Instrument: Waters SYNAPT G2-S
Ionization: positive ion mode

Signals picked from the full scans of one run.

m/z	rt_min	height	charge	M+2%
253.144	17.18	4.2e2	-	-
299.161	17.18	4.2e2	-	-
845.684	17.18	3.7e2	-	-
109.101	17.18	3.4e2	-	-
839.783	17.18	3.3e2	-	-
513.422	17.18	2.9e2	-	-
138.092	17.26	9.8e2	-	-
181.134	17.26	9.0e2	-	-
751.523	17.26	6.5e2	-	-
307.200	17.26	5.2e2	-	-
821.733	17.26	5.0e2	-	-
283.262	17.26	4.6e2	-	-
325.214	17.26	4.1e2	-	-
776.233	17.26	3.9e2	-	-
191.056	17.26	3.4e2	-	-
158.155	17.26	3.3e2	-	-
766.683	17.26	3.2e2	-	-
369.428	17.26	3.1e2	-	-
224.165	17.32	7.5e2	-	-
540.161	17.32	4.2e2	-	-
225.161	17.32	3.5e2	-	-
167.119	17.32	3.0e2	-	-
224.060	17.40	7.6e2	-	-
838.785	17.40	6.0e2	-	-
347.314	17.40	5.0e2	-	-
823.763	17.40	4.4e2	-	-
652.412	17.40	4.4e2	-	-
235.181	17.40	3.6e2	-	-
135.081	17.40	3.4e2	-	-
441.325	17.40	3.2e2	-	-
151.124	17.40	3.1e2	-	-
125.071	17.45	1.2e3	-	-
242.284	17.45	9.3e2	-	-
212.165	17.45	7.3e2	-	-
363.310	17.45	7.2e2	-	-
309.188	17.45	6.7e2	-	-
710.195	17.45	6.4e2	-	-
505.101	17.45	5.8e2	-	-
193.145	17.45	5.6e2	-	-
644.493	17.45	4.8e2	-	-
252.194	17.45	3.9e2	-	-
459.280	17.45	3.6e2	-	-
806.713	17.45	3.1e2	-	-
539.162	17.53	8.5e2	-	-
173.080	17.53	7.0e2	-	-
380.293	17.53	6.2e2	-	-
407.336	17.53	6.1e2	-	-
127.074	17.53	4.9e2	-	-
305.185	17.53	4.9e2	-	-
319.284	17.53	4.6e2	-	-
570.455	17.53	4.1e2	-	-
584.468	17.53	4.0e2	-	-
427.388	17.53	3.9e2	-	-
101.060	17.53	3.9e2	-	-
264.195	17.53	3.5e2	-	-
523.598	17.53	3.3e2	-	-
369.385	17.59	7.1e2	-	-
786.596	17.59	6.6e2	-	-
241.236	17.59	4.5e2	-	-
523.470	17.59	4.4e2	-	-
236.199	17.59	4.4e2	-	-
815.646	17.59	3.4e2	-	-
327.077	17.65	1.1e3	-	-
227.184	17.65	1.0e3	-	-
838.230	17.65	8.4e2	-	-
284.023	17.65	7.4e2	-	-
600.467	17.65	6.6e2	-	-
431.091	17.65	6.2e2	-	-
151.097	17.65	6.0e2	-	-
341.352	17.65	6.0e2	-	-
211.181	17.65	5.7e2	-	-
277.192	17.65	5.0e2	-	-
318.279	17.65	4.3e2	-	-
153.091	17.65	3.5e2	-	-
189.113	17.65	3.2e2	-	-
125.082	17.65	2.9e2	-	-
165.139	17.65	2.8e2	-	-
165.113	17.65	2.5e2	-	-
152.107	17.73	9.4e2	-	-
251.047	17.73	8.8e2	-	-
323.195	17.73	7.5e2	-	-
764.206	17.73	6.3e2	-	-
111.092	17.73	6.3e2	-	-
280.190	17.73	4.9e2	-	-
381.251	17.73	4.5e2	-	-
328.080	17.73	4.4e2	-	-
499.151	17.73	4.2e2	-	-
299.043	17.73	4.0e2	-	-
230.140	17.73	3.6e2	-	-
209.029	17.73	3.4e2	-	-
521.134	17.73	3.3e2	-	-
783.715	17.73	3.0e2	-	-
690.194	17.79	6.4e2	-	-
797.738	17.79	6.1e2	-	-
432.279	17.79	5.5e2	-	-
234.189	17.79	5.3e2	-	-
311.204	17.79	4.9e2	-	-
313.321	17.79	4.4e2	-	-
343.296	17.79	4.3e2	-	-
187.127	17.79	3.7e2	-	-
